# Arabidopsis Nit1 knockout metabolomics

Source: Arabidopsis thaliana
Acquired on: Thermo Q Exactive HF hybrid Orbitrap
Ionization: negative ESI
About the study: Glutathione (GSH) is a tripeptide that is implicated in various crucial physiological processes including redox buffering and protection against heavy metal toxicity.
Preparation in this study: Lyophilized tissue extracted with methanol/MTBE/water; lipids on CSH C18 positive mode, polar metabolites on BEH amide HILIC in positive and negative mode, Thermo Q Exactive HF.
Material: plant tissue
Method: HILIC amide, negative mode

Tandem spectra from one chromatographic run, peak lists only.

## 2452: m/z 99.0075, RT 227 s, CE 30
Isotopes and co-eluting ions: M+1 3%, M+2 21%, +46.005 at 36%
• 71.0125 — 100
• 84.0612 — 5
• 99.0072 — 16

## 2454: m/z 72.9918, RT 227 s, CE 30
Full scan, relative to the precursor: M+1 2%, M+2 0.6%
• 55.9970 — 1
• 72.9918 — 100

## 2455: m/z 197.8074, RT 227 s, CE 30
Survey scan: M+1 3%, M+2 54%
• 61.9871 — 3
• 154.0306 — 11
• 160.8413 — 33
• 162.8383 — 89
• 197.8075 — 100

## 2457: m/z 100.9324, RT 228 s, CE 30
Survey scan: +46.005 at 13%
• 72.9918 — 7
• 73.0283 — 3
• 73.9952 — 9
• 84.9842 — 1
• 100.9324 — 100

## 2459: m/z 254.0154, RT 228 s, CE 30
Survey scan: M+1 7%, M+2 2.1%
• 61.9870 — 100

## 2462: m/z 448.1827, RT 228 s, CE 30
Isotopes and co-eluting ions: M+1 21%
• 61.9870 — 100

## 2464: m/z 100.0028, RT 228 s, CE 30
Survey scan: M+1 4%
• 72.9918 — 100

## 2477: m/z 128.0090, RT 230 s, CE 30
• 82.0284 — 39
• 84.0441 — 23
• 128.0089 — 100

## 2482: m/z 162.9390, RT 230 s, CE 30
• 59.0125 — 12
• 61.9870 — 100
• 71.0124 — 3
• 91.0542 — 3
• 99.0439 — 2

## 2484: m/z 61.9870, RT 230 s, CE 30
• 61.9870 — 100

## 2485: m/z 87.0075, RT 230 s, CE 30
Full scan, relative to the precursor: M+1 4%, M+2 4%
• 77.3049 — 4
• 87.0075 — 100

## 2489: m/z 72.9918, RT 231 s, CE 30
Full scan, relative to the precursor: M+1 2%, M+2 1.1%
• 72.9918 — 100
• 73.0282 — 2

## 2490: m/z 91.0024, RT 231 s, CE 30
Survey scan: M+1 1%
• 54.8780 — 77
• 62.5883 — 96
• 75.1502 — 100

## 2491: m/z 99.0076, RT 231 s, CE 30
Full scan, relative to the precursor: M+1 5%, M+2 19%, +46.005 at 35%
• 71.0126 — 100
• 78.9640 — 3
• 99.0078 — 23

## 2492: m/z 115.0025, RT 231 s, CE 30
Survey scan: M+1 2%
• 71.0126 — 100
• 87.0075 — 23
• 103.1235 — 24
• 115.0027 — 27

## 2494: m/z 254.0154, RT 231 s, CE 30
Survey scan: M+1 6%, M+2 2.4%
• 61.9870 — 100
• 173.0086 — 2

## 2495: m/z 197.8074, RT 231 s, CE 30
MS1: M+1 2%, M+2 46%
• 154.0310 — 7
• 160.8413 — 34
• 162.8383 — 91
• 197.8075 — 100

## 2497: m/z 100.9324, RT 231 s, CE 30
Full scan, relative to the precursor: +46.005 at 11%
• 72.9920 — 5
• 73.0281 — 2
• 73.9952 — 10
• 100.9324 — 100

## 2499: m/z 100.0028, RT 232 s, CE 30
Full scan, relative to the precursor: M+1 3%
• 72.9918 — 100

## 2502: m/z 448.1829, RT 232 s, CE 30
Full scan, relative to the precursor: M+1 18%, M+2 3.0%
• 61.9870 — 100

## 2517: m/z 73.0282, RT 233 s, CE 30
• 72.9918 — 100
• 73.0283 — 43

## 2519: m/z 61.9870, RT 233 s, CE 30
• 61.9870 — 100

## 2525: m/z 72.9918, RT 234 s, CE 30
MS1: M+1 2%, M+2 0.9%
• 57.3648 — 1
• 72.9918 — 100

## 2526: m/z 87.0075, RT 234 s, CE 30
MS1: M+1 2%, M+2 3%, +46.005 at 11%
• 59.0124 — 5
• 68.3396 — 4
• 73.3778 — 4
• 87.0076 — 100

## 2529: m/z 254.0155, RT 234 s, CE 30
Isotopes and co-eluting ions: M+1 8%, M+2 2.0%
• 61.9870 — 100

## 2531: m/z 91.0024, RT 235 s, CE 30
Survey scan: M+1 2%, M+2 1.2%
• 56.5715 — 93
• 65.1582 — 81
• 72.6737 — 100

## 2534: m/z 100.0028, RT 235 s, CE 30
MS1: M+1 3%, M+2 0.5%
• 72.9918 — 100

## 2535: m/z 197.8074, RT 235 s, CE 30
• 154.0310 — 3
• 160.8413 — 30
• 162.8383 — 82
• 197.8075 — 100

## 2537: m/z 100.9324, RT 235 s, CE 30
• 59.0123 — 2
• 72.9917 — 8
• 73.0281 — 3
• 73.9952 — 12
• 100.9324 — 100

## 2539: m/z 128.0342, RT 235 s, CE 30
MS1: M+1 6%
• 82.0283 — 2
• 128.0342 — 100

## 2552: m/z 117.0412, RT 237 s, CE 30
• 73.0282 — 100
• 99.0075 — 10

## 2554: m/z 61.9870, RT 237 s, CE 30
• 61.9870 — 100

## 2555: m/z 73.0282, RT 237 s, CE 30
• 72.9919 — 46
• 73.0282 — 100

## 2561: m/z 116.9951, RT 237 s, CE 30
• 73.0282 — 100
• 99.0076 — 10

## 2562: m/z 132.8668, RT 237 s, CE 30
• 71.0122 — 1
• 72.9919 — 1
• 73.0142 — 1
• 115.0024 — 3
• 132.8668 — 100

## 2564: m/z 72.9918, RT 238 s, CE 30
• 72.9918 — 43
• 73.0282 — 100

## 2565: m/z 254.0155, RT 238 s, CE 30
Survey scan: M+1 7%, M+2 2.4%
• 61.9870 — 100

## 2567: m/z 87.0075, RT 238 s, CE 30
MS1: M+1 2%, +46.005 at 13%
• 57.1634 — 3
• 59.0125 — 3
• 70.0380 — 3
• 78.2982 — 3
• 87.0075 — 100

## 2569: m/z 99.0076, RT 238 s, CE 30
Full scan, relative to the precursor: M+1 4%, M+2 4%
• 55.0177 — 45
• 71.0126 — 42
• 99.0076 — 100

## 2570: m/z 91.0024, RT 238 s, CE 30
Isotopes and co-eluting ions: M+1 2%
• 59.7054 — 100
• 73.5676 — 94

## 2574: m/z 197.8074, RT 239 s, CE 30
• 154.0311 — 2
• 154.0502 — 2
• 160.8413 — 37
• 162.8383 — 100
• 197.8075 — 100

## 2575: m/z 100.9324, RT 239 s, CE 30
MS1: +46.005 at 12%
• 59.0127 — 3
• 72.9922 — 9
• 73.0283 — 4
• 73.9952 — 10
• 100.9324 — 100

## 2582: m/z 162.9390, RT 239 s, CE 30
• 59.0125 — 7
• 61.9871 — 100
• 99.0439 — 2

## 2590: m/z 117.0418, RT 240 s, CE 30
• 73.0282 — 100
• 99.0076 — 11

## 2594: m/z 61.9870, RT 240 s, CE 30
• 61.9870 — 100

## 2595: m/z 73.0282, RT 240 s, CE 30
• 72.9918 — 55
• 73.0282 — 100

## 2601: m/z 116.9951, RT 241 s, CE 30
• 73.0282 — 100
• 99.0076 — 10

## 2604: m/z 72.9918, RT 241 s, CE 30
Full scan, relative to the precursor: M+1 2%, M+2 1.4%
• 50.5343 — 2
• 66.9968 — 1
• 69.9594 — 1
• 72.9918 — 100

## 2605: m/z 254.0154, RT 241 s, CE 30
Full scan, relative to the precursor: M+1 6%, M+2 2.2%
• 61.9870 — 100

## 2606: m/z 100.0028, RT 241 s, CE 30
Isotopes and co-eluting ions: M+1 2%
• 72.9918 — 100

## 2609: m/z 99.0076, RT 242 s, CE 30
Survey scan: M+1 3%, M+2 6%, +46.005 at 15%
• 55.0176 — 41
• 71.0126 — 92
• 99.0077 — 100

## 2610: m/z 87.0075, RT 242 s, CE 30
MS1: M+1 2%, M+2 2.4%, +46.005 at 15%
• 78.5172 — 5
• 82.9045 — 5
• 87.0075 — 100

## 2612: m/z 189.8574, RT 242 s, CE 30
• 61.9870 — 17
• 117.9139 — 10
• 143.8642 — 100
• 161.8750 — 46
• 189.8576 — 14

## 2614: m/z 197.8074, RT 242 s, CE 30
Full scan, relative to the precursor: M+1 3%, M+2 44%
• 160.8413 — 34
• 162.8383 — 86
• 197.8075 — 100

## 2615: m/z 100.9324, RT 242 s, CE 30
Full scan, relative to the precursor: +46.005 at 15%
• 59.0127 — 3
• 72.9921 — 2
• 73.0282 — 5
• 73.9951 — 11
• 100.9324 — 100

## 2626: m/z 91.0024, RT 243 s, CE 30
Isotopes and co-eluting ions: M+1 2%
• 61.1642 — 85
• 67.6770 — 100
• 84.6469 — 84

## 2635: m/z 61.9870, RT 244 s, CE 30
• 61.9870 — 100

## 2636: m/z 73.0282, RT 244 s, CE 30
• 68.9866 — 1
• 73.0282 — 100

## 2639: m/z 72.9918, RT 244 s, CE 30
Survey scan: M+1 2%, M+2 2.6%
• 72.9918 — 100
• 73.0282 — 66

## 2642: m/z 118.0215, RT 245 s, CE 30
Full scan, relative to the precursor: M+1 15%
• 73.0282 — 43
• 74.0316 — 100
• 100.0108 — 11
• 118.0209 — 25
